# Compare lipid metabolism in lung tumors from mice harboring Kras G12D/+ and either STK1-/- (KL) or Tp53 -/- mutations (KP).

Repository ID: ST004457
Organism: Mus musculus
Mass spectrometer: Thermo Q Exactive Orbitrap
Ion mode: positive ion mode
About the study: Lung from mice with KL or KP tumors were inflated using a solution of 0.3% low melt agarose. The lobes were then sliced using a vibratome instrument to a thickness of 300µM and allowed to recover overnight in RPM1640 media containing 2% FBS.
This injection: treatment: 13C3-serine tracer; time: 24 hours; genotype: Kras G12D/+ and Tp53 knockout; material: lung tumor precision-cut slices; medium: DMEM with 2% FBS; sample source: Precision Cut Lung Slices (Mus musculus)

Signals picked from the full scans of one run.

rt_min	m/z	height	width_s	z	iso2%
6.70	410.348	2.4e6	5	1	-
6.71	524.298	3.2e6	6	1	7
6.72	570.340	1.8e6	5	1	6
6.72	329.159	1.4e6	5	1	-
6.72	546.400	9.7e5	6	1	7
6.72	517.329	9.4e5	6	1	-
6.72	361.222	6.6e5	6	1	-
6.73	403.233	2.9e6	5	1	3
6.73	600.351	7.3e5	5	1	-
6.74	596.392	2.7e6	5	1	7
6.74	442.353	2.2e6	6	1	4
6.74	397.331	9.7e5	13	1	-
6.74	372.347	7.3e5	5	1	-
6.75	516.306	6.5e6	6	1	4
6.75	610.408	6.2e5	5	1	-
6.76	691.425	2.3e6	5	1	10
6.76	704.390	1.0e6	5	1	-
6.76	681.484	9.9e5	5	1	73
6.76	679.477	7.6e5	6	1	-
6.76	725.482	7.5e5	5	1	-
6.76	272.258	7.1e5	5	-	-
6.76	618.374	6.5e5	5	1	-
6.76	710.397	6.4e5	5	1	14
6.78	445.308	1.1e6	5	1	-
6.79	349.295	1.4e6	5	1	-
6.79	366.321	1.2e6	6	1	-
6.79	502.374	9.2e5	6	1	-
6.79	511.303	6.4e5	5	1	-
6.81	452.277	2.3e6	8	1	-
6.83	559.324	2.2e6	5	1	5
6.83	542.322	3.6e6	5	1	-
6.84	313.321	3.0e6	15	1	3
6.84	332.321	1.8e6	7	1	-
6.84	627.387	6.6e5	5	1	-
6.85	600.468	7.6e5	6	1	-
6.85	590.322	6.7e5	5	1	-
6.86	574.340	5.8e6	5	1	6
6.86	568.340	5.1e6	5	1	5
6.86	566.322	3.1e6	5	1	-
6.86	614.332	1.8e6	5	1	6
6.86	454.329	9.2e5	5	1	-
6.87	448.342	4.5e6	6	1	4
6.87	592.350	2.6e6	5	1	6
6.87	458.348	6.7e5	7	1	-
6.88	509.338	3.2e6	6	1	5
6.88	486.349	8.2e5	6	-	-
6.89	482.324	5.6e6	5	1	3
6.89	305.269	1.8e6	5	1	-
6.90	504.306	8.3e5	5	1	-
6.90	517.330	6.7e6	6	1	5
6.90	539.312	1.1e6	6	1	-
6.91	467.373	1.2e6	9	1	-
6.92	478.293	5.0e6	5	1	5
6.92	556.442	1.0e6	6	1	-
6.92	288.290	6.6e5	9	1	-
6.93	624.424	9.6e5	5	1	-
6.93	500.275	6.2e5	5	1	-
6.95	526.293	5.1e6	6	1	7
6.95	524.275	2.3e6	5	1	-
6.95	548.275	7.8e5	5	1	-
6.96	361.274	7.6e5	6	1	-
6.97	445.308	6.0e6	5	1	3
6.97	348.274	1.8e6	5	1	-
6.97	410.267	1.0e6	5	1	-
6.97	467.290	7.2e5	5	1	-
6.97	322.285	7.2e5	5	1	-
6.97	311.294	2.5e6	6	1	-
6.98	706.465	4.0e6	5	1	8
6.98	728.447	1.2e6	5	1	-
6.99	526.316	1.8e6	5	1	4
6.99	512.416	1.5e6	5	1	6
6.99	709.475	6.2e5	5	1	-
7.00	486.324	4.5e6	5	1	2
7.00	504.334	4.3e6	5	1	4
7.00	332.321	2.1e6	6	1	7
7.00	468.314	1.9e6	5	1	-
7.00	261.242	1.3e6	5	1	-
7.01	326.378	6.8e6	9	1	3
7.01	590.322	2.6e6	6	1	6
7.03	582.295	6.8e5	6	1	-
7.08	468.389	1.8e6	6	1	5
7.09	341.305	2.1e6	6	1	-
7.09	694.465	1.5e6	5	1	13
7.09	624.387	1.5e6	6	1	7
7.09	500.275	1.2e6	6	1	-
7.09	368.316	9.7e5	8	1	-
7.09	648.423	6.7e5	16	1	-
7.10	548.275	2.0e6	6	1	7
7.11	422.324	3.4e6	6	1	4
7.11	524.275	5.0e6	7	1	-
7.12	534.295	1.4e6	7	1	6
7.12	610.408	8.0e5	6	1	-
7.13	555.388	9.8e5	5	1	-
7.13	526.313	9.4e5	7	1	-
7.15	638.403	3.5e6	6	1	7
7.15	508.340	9.6e5	8	1	-
7.17	307.334	3.3e6	10	-	-
7.17	424.363	2.0e6	5	1	-
7.17	660.385	6.6e5	6	1	-
7.18	699.371	1.2e6	6	1	9
7.18	439.342	8.4e5	6	1	-
7.19	282.279	5.0e6	9	1	5
7.19	300.290	4.8e6	9	1	5
7.19	289.323	3.0e6	9	-	-
7.19	652.455	2.0e6	5	1	8
7.19	546.355	1.8e6	5	1	8
7.19	330.246	8.3e5	9	1	-
7.19	308.337	7.1e5	9	-	-
7.20	438.394	7.5e5	5	1	-
7.20	450.358	7.4e5	6	1	-
7.21	676.416	1.1e6	6	1	-
7.22	568.361	1.6e6	5	1	5
7.22	582.377	1.3e6	6	1	-
7.22	674.438	8.3e5	9	1	-
7.23	454.293	6.4e6	6	1	4
7.23	476.275	1.0e6	5	1	-
7.23	682.429	1.0e6	6	1	9
7.23	402.357	6.6e5	7	1	-
7.24	634.369	1.9e6	5	1	6
7.24	719.533	1.5e6	6	1	12
7.24	648.385	2.7e6	5	1	7
7.24	421.340	1.4e6	5	1	-
7.24	583.370	9.5e5	6	1	-
7.25	351.229	2.5e6	4	1	-
7.25	381.336	9.3e5	8	1	-
7.25	296.295	8.7e5	5	-	-
7.25	652.419	7.2e5	8	1	-
7.26	380.337	1.6e6	5	-	-
7.27	623.316	3.0e6	4	1	7
7.27	341.305	2.2e6	6	1	-
7.27	597.386	2.0e6	6	1	6
7.27	363.310	1.7e6	5	1	-
7.27	616.358	6.3e5	5	1	-
7.28	601.335	5.8e6	5	1	6
7.28	570.355	1.6e6	4	1	-
7.28	417.336	1.2e6	5	1	-
7.28	504.308	6.4e5	5	1	-
7.29	730.465	7.3e5	5	1	-
7.30	608.392	3.7e6	8	1	-
7.31	548.295	7.9e5	6	-	-
7.31	600.325	7.0e5	6	-	-
7.32	444.368	3.7e6	9	1	6
7.32	610.408	2.6e6	6	1	-
7.32	555.388	2.5e6	8	1	-
7.32	508.379	7.9e5	6	-	-
7.33	529.324	1.9e6	6	1	-
7.33	510.386	8.2e5	5	-	-
7.33	513.397	6.2e5	7	1	-
7.34	478.329	8.3e5	6	1	13
7.34	511.390	7.9e5	5	1	-
7.34	509.383	7.8e5	7	-	-
7.34	506.373	7.3e5	5	-	-
7.35	507.376	8.0e5	5	-	-
7.36	521.332	1.2e6	7	-	-
7.36	515.313	9.1e5	6	2	-
7.37	534.295	3.6e6	8	1	6
7.37	528.308	1.7e6	6	1	-
7.37	322.274	6.8e5	5	1	-
7.38	336.311	9.0e5	5	1	-
7.38	327.229	7.2e5	6	1	-
7.38	546.355	3.2e6	6	1	6
7.38	319.284	2.1e6	5	1	-
7.38	448.340	9.3e5	6	1	-
7.40	315.174	3.2e6	5	1	4
7.40	676.416	2.3e6	7	1	8
7.41	513.319	6.3e5	5	1	-
7.42	336.326	3.5e6	6	1	2
7.42	475.297	2.4e6	5	1	8
7.42	492.324	9.0e5	5	1	-
7.42	376.319	7.0e5	6	1	-
7.43	309.349	3.6e6	13	1	2
7.43	436.282	1.1e6	5	-	-
7.43	331.321	6.2e5	5	1	-
7.44	476.275	4.4e6	6	1	4
7.45	285.242	1.5e6	6	1	-
7.45	624.424	1.1e6	4	1	-
7.45	680.450	1.0e6	5	1	13
7.45	303.253	6.4e5	5	1	-
7.45	638.439	2.2e6	4	1	8
7.45	302.305	1.8e6	10	1	20
7.45	644.390	9.4e5	14	1	-
7.45	472.330	6.6e5	5	1	-
7.45	325.235	6.6e5	5	1	-
7.45	620.392	6.3e5	10	1	-
7.47	480.309	6.7e6	5	1	5
7.47	504.308	1.9e6	7	1	-
7.47	339.289	8.6e5	6	1	-
7.48	409.331	1.3e6	5	1	-
7.51	275.258	1.7e6	5	1	-
7.51	500.373	9.7e5	5	1	-
7.52	360.362	2.0e6	12	1	4
7.52	399.311	9.5e5	6	1	-
7.52	639.432	7.5e5	4	1	-
7.52	439.303	6.5e5	5	1	-
7.53	690.432	1.1e6	9	1	6
7.55	462.298	1.2e6	6	1	-
7.55	374.303	1.1e6	7	1	-
7.56	352.321	5.7e6	6	1	2
7.57	572.371	1.1e6	6	1	-
7.58	694.465	5.4e6	5	1	12
